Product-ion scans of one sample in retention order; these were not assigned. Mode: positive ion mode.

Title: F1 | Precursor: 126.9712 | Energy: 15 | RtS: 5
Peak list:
125.9811 = 61
126.0773 = 61
126.3793 = 64
126.7580 = 58
127.0411 = 100

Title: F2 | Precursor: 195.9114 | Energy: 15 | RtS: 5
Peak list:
138.9630 = 65
153.0696 = 48
170.8590 = 100
179.9926 = 61

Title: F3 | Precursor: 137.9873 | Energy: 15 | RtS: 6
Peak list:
118.1557 = 100

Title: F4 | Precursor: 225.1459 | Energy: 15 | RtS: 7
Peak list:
104.9566 = 20
104.9607 = 59
106.0377 = 25
110.0684 = 100
124.8666 = 66
127.8691 = 43
134.9055 = 25
136.0383 = 51
138.1033 = 75
140.0456 = 25
146.8463 = 48
147.8613 = 33
150.9148 = 41
151.0769 = 27
152.9012 = 24
156.1748 = 33
157.8947 = 32
167.9147 = 48
168.0803 = 36
175.1892 = 49
176.8709 = 31
185.8062 = 33
195.0984 = 25
202.1102 = 77
202.2153 = 38

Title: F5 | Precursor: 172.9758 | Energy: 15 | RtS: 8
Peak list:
127.0235 = 63
155.8254 = 100

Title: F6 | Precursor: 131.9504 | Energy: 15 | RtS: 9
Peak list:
115.0519 = 100

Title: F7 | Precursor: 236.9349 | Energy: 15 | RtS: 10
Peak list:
99.9971 = 56
120.9502 = 31
129.0667 = 48
132.0980 = 24
146.0699 = 24
149.9024 = 100
149.9078 = 20
151.1091 = 56
157.8816 = 46
173.8882 = 29
195.9102 = 37
196.9156 = 26
197.1603 = 73
210.0029 = 33
231.0373 = 40

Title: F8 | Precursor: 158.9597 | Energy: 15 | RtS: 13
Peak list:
105.0330 = 100
107.0723 = 25
115.0515 = 21
138.9414 = 19
142.0648 = 36
151.9597 = 34
153.1006 = 22

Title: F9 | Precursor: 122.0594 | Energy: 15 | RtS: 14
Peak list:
100.6950 = 100

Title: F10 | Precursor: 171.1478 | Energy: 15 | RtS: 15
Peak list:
121.0731 = 63
121.8983 = 97
143.0686 = 74
150.8494 = 69
162.0804 = 100

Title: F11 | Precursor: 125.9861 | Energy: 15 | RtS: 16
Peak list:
121.4555 = 100
122.3690 = 56
122.6371 = 85

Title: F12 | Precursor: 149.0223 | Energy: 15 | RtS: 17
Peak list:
121.0290 = 36
128.0287 = 38
133.9061 = 100
135.0427 = 30
143.8118 = 47

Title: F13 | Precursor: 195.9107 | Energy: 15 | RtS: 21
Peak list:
121.0278 = 100
138.9606 = 72
179.5035 = 36

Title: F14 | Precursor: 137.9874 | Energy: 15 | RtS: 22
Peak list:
100.9579 = 100

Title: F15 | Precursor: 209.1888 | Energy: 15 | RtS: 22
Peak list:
152.0019 = 100

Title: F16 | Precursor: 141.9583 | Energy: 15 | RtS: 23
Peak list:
105.0840 = 64
107.0496 = 49
114.1509 = 27
119.8788 = 40
133.0907 = 100

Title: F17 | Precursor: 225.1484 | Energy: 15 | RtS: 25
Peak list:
104.9601 = 18
116.0604 = 20
121.0663 = 34
122.0735 = 20
132.9035 = 22
133.1007 = 25
138.9141 = 58
142.0856 = 19
149.9090 = 29
151.0375 = 26
154.9228 = 20
161.0596 = 69
163.8135 = 22
168.0766 = 18
177.0925 = 42
191.1033 = 16
194.8074 = 18
195.1038 = 19
197.0385 = 18
204.1079 = 26
225.1476 = 100

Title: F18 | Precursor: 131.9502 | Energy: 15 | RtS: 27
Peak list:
101.7458 = 33
105.5451 = 73
112.8076 = 87
114.4898 = 100
116.3294 = 84
120.9710 = 51
125.6628 = 40
127.5980 = 71

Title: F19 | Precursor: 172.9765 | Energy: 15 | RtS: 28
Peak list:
100.0912 = 57
125.9124 = 49
127.1286 = 43
144.0813 = 41
159.1862 = 100
164.9161 = 46

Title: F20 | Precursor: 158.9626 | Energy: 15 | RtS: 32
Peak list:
101.0961 = 73
113.8532 = 65
135.0063 = 58
139.9284 = 100

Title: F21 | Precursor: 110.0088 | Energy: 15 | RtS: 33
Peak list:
105.8278 = 100

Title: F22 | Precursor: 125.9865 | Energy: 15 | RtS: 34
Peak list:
110.0102 = 59
110.8566 = 100
113.2096 = 65

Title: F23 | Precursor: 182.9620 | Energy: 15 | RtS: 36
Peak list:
100.0267 = 74
107.0099 = 65
109.0774 = 33
110.0084 = 60
121.0057 = 60
141.0665 = 93
149.0699 = 100
167.0233 = 51

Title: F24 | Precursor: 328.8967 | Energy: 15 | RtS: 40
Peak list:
110.0571 = 32
114.8926 = 23
114.8973 = 36
134.0599 = 48
134.1267 = 35
149.0034 = 26
163.0771 = 60
164.9220 = 23
164.9304 = 100
178.0547 = 39
180.0666 = 31
180.9065 = 67
182.8942 = 26
187.0704 = 23
196.0035 = 39
196.8643 = 68
196.8771 = 42
200.0393 = 34
212.8520 = 28
213.1425 = 29
214.0048 = 56
214.0590 = 26
214.8462 = 40
216.0140 = 34
263.1478 = 34
273.3442 = 25
296.0726 = 52
305.8104 = 25

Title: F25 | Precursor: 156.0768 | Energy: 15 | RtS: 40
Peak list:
100.0742 = 64
102.0557 = 29
110.0693 = 29
112.0755 = 24
114.0911 = 100
127.0642 = 18
142.0854 = 19

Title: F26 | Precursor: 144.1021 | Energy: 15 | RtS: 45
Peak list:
102.0550 = 3
144.1022 = 100

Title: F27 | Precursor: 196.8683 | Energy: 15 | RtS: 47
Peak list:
101.0723 = 11
110.0716 = 17
117.9543 = 14
120.9531 = 14
122.0955 = 21
124.0497 = 42
125.0512 = 17
138.0663 = 40
139.1555 = 11
157.0731 = 100
181.0696 = 65
182.0485 = 18
182.0781 = 20

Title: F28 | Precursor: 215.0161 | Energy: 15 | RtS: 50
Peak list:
102.8876 = 23
108.9045 = 42
109.0864 = 20
109.8797 = 27
110.8923 = 27
112.0791 = 66
116.0719 = 100
118.9191 = 24
119.0508 = 47
122.9752 = 20
124.9960 = 24
136.9280 = 26
148.8300 = 19
155.0220 = 46
160.0946 = 34
163.1010 = 30
164.7985 = 47
165.2159 = 45
166.1422 = 22
170.1544 = 65
186.1475 = 27
197.2160 = 23
203.0247 = 22
203.2569 = 30
208.9798 = 55

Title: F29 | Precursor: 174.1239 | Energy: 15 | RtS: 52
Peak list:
114.9583 = 100
117.0559 = 86

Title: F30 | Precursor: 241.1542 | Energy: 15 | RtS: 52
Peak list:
110.0345 = 44
111.9631 = 20
121.0654 = 15
124.0854 = 26
126.9485 = 26
141.0251 = 45
149.9626 = 24
152.0458 = 23
152.1195 = 31
154.9767 = 27
158.8981 = 23
160.0882 = 17
163.0520 = 69
166.0480 = 16
170.0434 = 40
178.0852 = 19
183.0453 = 15
183.0529 = 34
188.9691 = 24
191.0448 = 16
229.2885 = 24
230.1173 = 18
241.1505 = 100

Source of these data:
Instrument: Waters SYNAPT G2-S
